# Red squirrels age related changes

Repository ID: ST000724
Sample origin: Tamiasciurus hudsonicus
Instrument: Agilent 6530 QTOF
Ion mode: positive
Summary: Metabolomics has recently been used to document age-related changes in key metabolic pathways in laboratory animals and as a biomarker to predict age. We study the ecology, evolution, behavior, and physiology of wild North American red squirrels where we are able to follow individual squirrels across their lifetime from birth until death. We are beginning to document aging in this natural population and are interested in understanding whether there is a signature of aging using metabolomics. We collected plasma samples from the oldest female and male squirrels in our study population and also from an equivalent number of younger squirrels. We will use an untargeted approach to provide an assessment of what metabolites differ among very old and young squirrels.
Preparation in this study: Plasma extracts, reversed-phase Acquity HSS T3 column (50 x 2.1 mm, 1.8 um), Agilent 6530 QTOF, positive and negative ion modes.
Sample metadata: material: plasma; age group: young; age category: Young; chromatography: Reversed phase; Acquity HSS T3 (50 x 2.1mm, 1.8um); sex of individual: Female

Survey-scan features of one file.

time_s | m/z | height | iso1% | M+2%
30 | 110.009 | 1.2e5 | 16 | 15
30 | 151.035 | 5.3e4 | 19 | 16
30 | 143.961 | 1.9e4 | - | -
30 | 184.986 | 1.6e4 | - | -
31 | 125.986 | 1.1e5 | - | -
31 | 84.960 | 3.4e4 | - | -
31 | 146.165 | 1.2e4 | - | -
31 | 167.012 | 8.8e3 | - | -
31 | 147.113 | 2.8e4 | - | -
31 | 133.097 | 1.1e4 | - | -
32 | 288.921 | 1.3e4 | - | -
33 | 226.952 | 5.0e5 | 3 | 1
33 | 90.977 | 1.8e5 | 1 | -
33 | 158.964 | 1.4e5 | 3 | 2
33 | 430.914 | 1.3e5 | 7 | 3
33 | 362.927 | 1.1e5 | 6 | 2
33 | 702.863 | 7.9e4 | 11 | -
33 | 498.901 | 7.6e4 | 8 | -
33 | 566.889 | 7.1e4 | 9 | 4
33 | 770.850 | 7.0e4 | 14 | 4
33 | 838.837 | 6.8e4 | - | -
33 | 634.876 | 5.7e4 | 11 | -
33 | 906.824 | 4.5e4 | - | -
33 | 974.811 | 3.3e4 | 17 | -
33 | 294.939 | 3.1e4 | - | -
33 | 446.887 | 1.8e4 | 9 | -
33 | 804.843 | 1.5e4 | - | -
33 | 378.900 | 1.5e4 | - | -
33 | 872.831 | 1.3e4 | - | -
33 | 514.875 | 9.6e3 | - | -
34 | 242.925 | 5.5e4 | 3 | 8
34 | 420.885 | 3.0e4 | - | -
34 | 352.898 | 2.6e4 | - | -
34 | 488.873 | 2.1e4 | - | -
34 | 556.860 | 1.8e4 | - | -
34 | 422.883 | 1.0e4 | - | -
35 | 216.923 | 1.3e5 | - | -
35 | 218.920 | 4.0e4 | - | -
35 | 232.897 | 2.0e4 | - | -
35 | 206.894 | 3.3e4 | - | -
35 | 208.891 | 2.1e4 | - | -
35 | 197.100 | 9.0e3 | - | -
36 | 80.947 | 9.2e4 | - | -
36 | 96.921 | 1.2e4 | - | -
36 | 264.852 | 1.0e4 | - | -
36 | 82.945 | 3.0e4 | - | -
36 | 175.118 | 1.8e4 | - | -
36 | 138.905 | 1.7e4 | - | -
36 | 140.902 | 1.0e4 | - | -
39 | 121.051 | 1.6e4 | 7 | -
41 | 148.095 | 3.1e4 | 9 | -
43 | 140.067 | 4.0e4 | - | -
43 | 132.986 | 1.5e4 | - | -
43 | 137.029 | 4.4e4 | - | -
43 | 119.015 | 1.5e4 | - | -
44 | 159.012 | 3.7e4 | - | -
44 | 162.111 | 2.0e4 | 11 | -
44 | 119.016 | 1.3e4 | - | -
53 | 72.082 | 3.3e5 | 5 | -
53 | 118.087 | 4.7e5 | 6 | 1
53 | 254.113 | 1.0e4 | - | -
56 | 204.123 | 2.0e5 | 11 | 1
56 | 139.050 | 1.1e4 | - | -
57 | 130.086 | 2.4e5 | 7 | 1
57 | 130.050 | 5.3e4 | 8 | -
57 | 84.081 | 2.0e4 | 6 | -
58 | 233.982 | 1.3e4 | - | -
59 | 160.097 | 1.5e4 | 10 | -
59 | 175.000 | 1.1e4 | - | -
59 | 150.059 | 2.7e5 | 7 | 6
59 | 133.032 | 4.4e4 | 7 | -
59 | 104.054 | 2.4e4 | 7 | 5
59 | 205.030 | 1.7e4 | 12 | -
60 | 318.118 | 1.3e4 | 21 | -
61 | 159.017 | 8.0e4 | 6 | -
61 | 119.018 | 1.4e4 | 6 | -
61 | 169.036 | 1.3e4 | - | -
61 | 95.011 | 9.6e3 | - | -
62 | 146.118 | 3.7e5 | 8 | -
62 | 291.228 | 1.2e4 | 16 | -
65 | 123.054 | 1.0e4 | - | -
66 | 159.028 | 4.2e4 | 7 | -
66 | 137.046 | 1.8e5 | 6 | -
66 | 295.066 | 2.5e4 | 15 | -
71 | 139.051 | 9.4e3 | - | -
73 | 130.051 | 4.3e4 | 8 | -
74 | 129.053 | 7.5e4 | - | -
77 | 160.097 | 9.9e3 | 11 | -
77 | 153.041 | 2.6e4 | 14 | 5
80 | 182.081 | 7.2e5 | 10 | 1
80 | 165.054 | 1.1e5 | 9 | -
80 | 136.075 | 5.7e4 | - | -
80 | 204.063 | 1.6e4 | - | -
83 | 113.035 | 1.1e4 | - | -
92 | 86.097 | 9.2e5 | 5 | -
92 | 154.084 | 2.1e4 | 8 | 3
93 | 134.107 | 1.4e4 | - | -
97 | 132.102 | 2.1e6 | 7 | -
97 | 291.070 | 2.0e4 | 16 | -
99 | 218.139 | 4.8e4 | 11 | 2
